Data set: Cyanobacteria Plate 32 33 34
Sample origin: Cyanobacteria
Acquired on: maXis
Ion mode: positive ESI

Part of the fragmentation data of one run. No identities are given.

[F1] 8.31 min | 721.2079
- high, above 50% of base peak: 719.2081; 721.2065
- mid, 15-50%: 660.1953; 662.1927
- low, below 15%: 523.2344; 524.2348; 549.2493; 550.2542; 552.2385; 553.2433; 567.2598; 568.2631; 587.1651; 611.2474; 661.1976; 663.1949

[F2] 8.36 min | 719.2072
- high, above 50% of base peak: 719.2072
- mid, 15-50%: 567.2587; 660.1948; 662.1929
- low, below 15%: 523.2322; 524.2341; 549.2502; 550.2542; 552.2351; 553.2413; 568.2626; 587.1626; 588.1700; 589.1689; 590.1703; 611.2502; 661.1951; 663.1950

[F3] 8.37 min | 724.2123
- high, above 50% of base peak: 721.2064; 722.2079
- mid, 15-50%: 662.1910
- low, below 15%: 523.2341; 550.2532; 552.2373; 567.2594; 568.2651; 663.1929; 720.2102

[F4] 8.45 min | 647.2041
- high, above 50% of base peak: 645.2050; 647.2023
- mid, 15-50%: 493.2583; 494.2610; 566.2872; 567.2897
- low, below 15%: 421.2369; 449.2677; 450.2751; 492.2433; 499.1490; 501.1434; 507.2729; 551.2699; 565.2707; 574.1768; 575.1794; 645.2812

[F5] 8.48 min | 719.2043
- high, above 50% of base peak: 719.2033
- mid, 15-50%: 567.2580; 660.1906; 661.1899; 662.1870
- low, below 15%: 523.2305; 524.2346; 549.2449; 550.2469; 552.2344; 553.2418; 568.2615; 575.1417; 588.1707; 611.2464; 644.1924; 645.1738; 663.1974

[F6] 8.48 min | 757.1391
- high, above 50% of base peak: 757.1385
- mid, 15-50%: 605.1940; 755.1431
- low, below 15%: 467.2296; 531.1698; 532.1782; 533.1645; 583.2886; 603.1937; 609.0684; 618.2026; 676.2225; 677.2217; 678.2158; 679.2332; 682.1050; 684.0994; 685.1440

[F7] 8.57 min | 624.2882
- high, above 50% of base peak: 549.2485; 624.2887
- mid, 15-50%: 459.2133; 485.2332; 515.2448; 521.2502; 531.2407; 532.2441; 550.2505; 559.2349; 560.2361; 591.2606; 605.4389; 622.0294
- low, below 15%: 492.2491; 503.2442; 516.2460; 622.4432

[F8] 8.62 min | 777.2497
- high, above 50% of base peak: 777.2521
- mid, 15-50%: 313.2711; 567.2572; 593.2728; 626.3002; 659.1971; 718.2380; 719.2378; 720.2312
- low, below 15%: 285.2450; 521.3036; 611.2877; 625.3094; 644.2022; 655.2750; 656.2746; 661.1843; 759.2552

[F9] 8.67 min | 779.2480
- high, above 50% of base peak: 777.2498; 779.2478
- low, below 15%: 521.2995; 567.2561; 568.2654; 593.2723; 596.2643; 625.3005; 626.3024; 631.1902; 647.2054; 661.1831; 718.2326; 719.2280; 720.2321; 721.2302; 777.4686; 777.5499

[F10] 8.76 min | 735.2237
- high, above 50% of base peak: 733.2251; 735.2234
- mid, 15-50%: 674.2096; 676.2088
- low, below 15%: 523.2325; 524.2419; 549.2496; 550.2548; 552.2374; 553.2408; 581.2763; 582.2772; 611.2537; 675.2138; 677.2091

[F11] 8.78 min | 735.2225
- high, above 50% of base peak: 733.2230; 735.2228
- mid, 15-50%: 674.2102; 676.2076
- low, below 15%: 523.2335; 524.2360; 549.2487; 550.2540; 552.2383; 581.2784; 582.2790; 589.1614; 611.2499; 675.2105; 677.2081

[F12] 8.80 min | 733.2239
- high, above 50% of base peak: 733.2234
- mid, 15-50%: 674.2099; 676.2090
- low, below 15%: 523.2339; 524.2374; 549.2479; 550.2526; 552.2373; 553.2439; 567.2608; 581.2753; 582.2770; 601.1770; 603.1832; 611.2499; 657.2036; 675.2122; 677.2097

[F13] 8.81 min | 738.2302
- high, above 50% of base peak: 735.2230; 736.2252
- mid, 15-50%: 676.2082; 734.2257
- low, below 15%: 523.2303; 550.2527; 552.2328; 553.2382; 581.2719; 582.2766; 603.1794; 611.2469; 675.2172; 677.2106; 738.2290

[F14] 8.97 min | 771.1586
- high, above 50% of base peak: 771.1572
- mid, 15-50%: 691.2441; 692.2446; 693.2432; 698.1274; 769.1600
- low, below 15%: 335.2553; 545.1945; 547.1880; 573.2122; 597.3048; 605.1976; 617.2169; 619.2054; 647.1850; 689.2392; 690.2504; 696.1270

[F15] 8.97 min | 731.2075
- high, above 50% of base peak: 674.2081; 731.2109
- mid, 15-50%: 523.2329; 524.2400; 549.2514; 550.2529; 552.2363; 581.2159; 581.2762; 601.1734; 602.1857; 611.2519; 660.1844; 673.2148; 675.2111; 676.2057
- low, below 15%: 568.2633; 661.1741

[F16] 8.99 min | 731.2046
- high, above 50% of base peak: 552.2367; 674.2102; 676.2140; 731.2048
- mid, 15-50%: 523.2349; 549.2572; 550.2374; 550.2697; 559.1662; 566.2630; 581.2772; 587.1580; 601.1803; 603.1921; 611.2494; 672.1983; 675.2071; 677.2048

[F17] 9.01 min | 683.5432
- high, above 50% of base peak: 683.5427
- low, below 15%: 499.5117; 550.2576; 609.2689; 628.1729; 681.2875; 681.4131

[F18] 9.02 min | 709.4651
- high, above 50% of base peak: 709.4648
- low, below 15%: 668.4221

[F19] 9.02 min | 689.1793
- high, above 50% of base peak: 687.1813; 689.1797
- mid, 15-50%: 543.1252; 549.2495; 628.1663; 630.1656
- low, below 15%: 475.2061; 535.2310; 548.2363; 550.2513; 551.2603; 555.1367; 557.1412; 558.1486; 614.1396; 616.1520; 629.1745; 631.1693

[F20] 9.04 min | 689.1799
- high, above 50% of base peak: 687.1806; 689.1796
- mid, 15-50%: 549.2479; 628.1669; 630.1664
- low, below 15%: 475.2133; 515.1222; 535.2326; 543.1227; 548.2394; 550.2502; 551.2545; 555.1384; 556.1360; 557.1348; 613.1542; 629.1675; 631.1683

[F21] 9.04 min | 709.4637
- high, above 50% of base peak: 709.4632
- low, below 15%: 632.4990; 707.5471

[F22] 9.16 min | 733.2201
- high, above 50% of base peak: 733.2210
- mid, 15-50%: 674.2083; 676.2065; 731.2086
- low, below 15%: 523.2336; 549.2482; 550.2245; 552.2363; 553.2433; 565.2298; 581.2750; 585.2181; 603.1799; 611.2451; 657.2162; 662.1825; 675.2108; 677.2057

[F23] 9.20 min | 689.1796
- high, above 50% of base peak: 687.1797; 689.1785
- mid, 15-50%: 549.2485; 628.1682; 629.1664; 630.1675
- low, below 15%: 515.1270; 543.1193; 548.2393; 550.2518; 555.1379; 556.1414; 558.1375; 615.1469; 631.1680

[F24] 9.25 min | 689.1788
- high, above 50% of base peak: 628.1650; 687.1815; 689.1788
- mid, 15-50%: 549.2512; 629.1700; 630.1664; 631.1669
- low, below 15%: 513.1293; 536.2283; 541.1205; 543.1282; 548.2412; 550.2507; 555.1364; 556.1535; 558.1461; 607.2593; 608.2645

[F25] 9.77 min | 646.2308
- high, above 50% of base peak: 643.2301; 644.2312
- mid, 15-50%: 254.0998; 584.2167; 585.2230; 586.2157; 646.2284
- low, below 15%: 255.1090; 469.1779; 475.2182; 497.1740; 512.1938; 533.2227; 569.2012; 571.1939; 572.1871; 587.2270; 644.4261

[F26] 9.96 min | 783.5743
- high, above 50% of base peak: 393.2985
- mid, 15-50%: 394.3016; 413.2668; 414.2706
- low, below 15%: 281.1756; 301.1416; 395.3066

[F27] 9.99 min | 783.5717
- high, above 50% of base peak: 393.2964
- mid, 15-50%: 394.2996; 413.2657
- low, below 15%: 281.1651; 301.1395; 393.3623; 395.2949; 396.3073; 414.2717; 415.2714; 589.4854

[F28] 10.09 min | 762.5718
- high, above 50% of base peak: 282.2775; 586.5399; 587.5439
- mid, 15-50%: 264.2708; 265.2523; 300.2905; 568.5297; 762.5715
- low, below 15%: 212.2377; 283.2828; 286.2716; 301.2924; 532.5046; 550.5161; 551.5208; 569.5398; 588.5486; 603.4643

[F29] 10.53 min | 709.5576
- high, above 50% of base peak: 709.5581
- low, below 15%: 344.2289; 549.2349

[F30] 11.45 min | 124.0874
- high, above 50% of base peak: 124.0867
- low, below 15%: 107.0633

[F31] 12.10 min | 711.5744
- high, above 50% of base peak: 711.5746
- low, below 15%: 495.2663; 643.5356

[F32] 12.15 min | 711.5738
- high, above 50% of base peak: 711.5734
- low, below 15%: 124.0864; 496.2671; 528.5411; 663.4420; 708.5252; 709.4545

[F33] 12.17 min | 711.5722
- high, above 50% of base peak: 711.5735
- low, below 15%: 528.5429; 529.5436; 549.5275

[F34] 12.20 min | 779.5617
- high, above 50% of base peak: 711.5732
- mid, 15-50%: 712.5770
- low, below 15%: 712.7897; 713.5844; 714.5806; 733.5599; 734.5519

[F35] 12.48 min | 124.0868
- high, above 50% of base peak: 124.0869
- low, below 15%: 107.0635
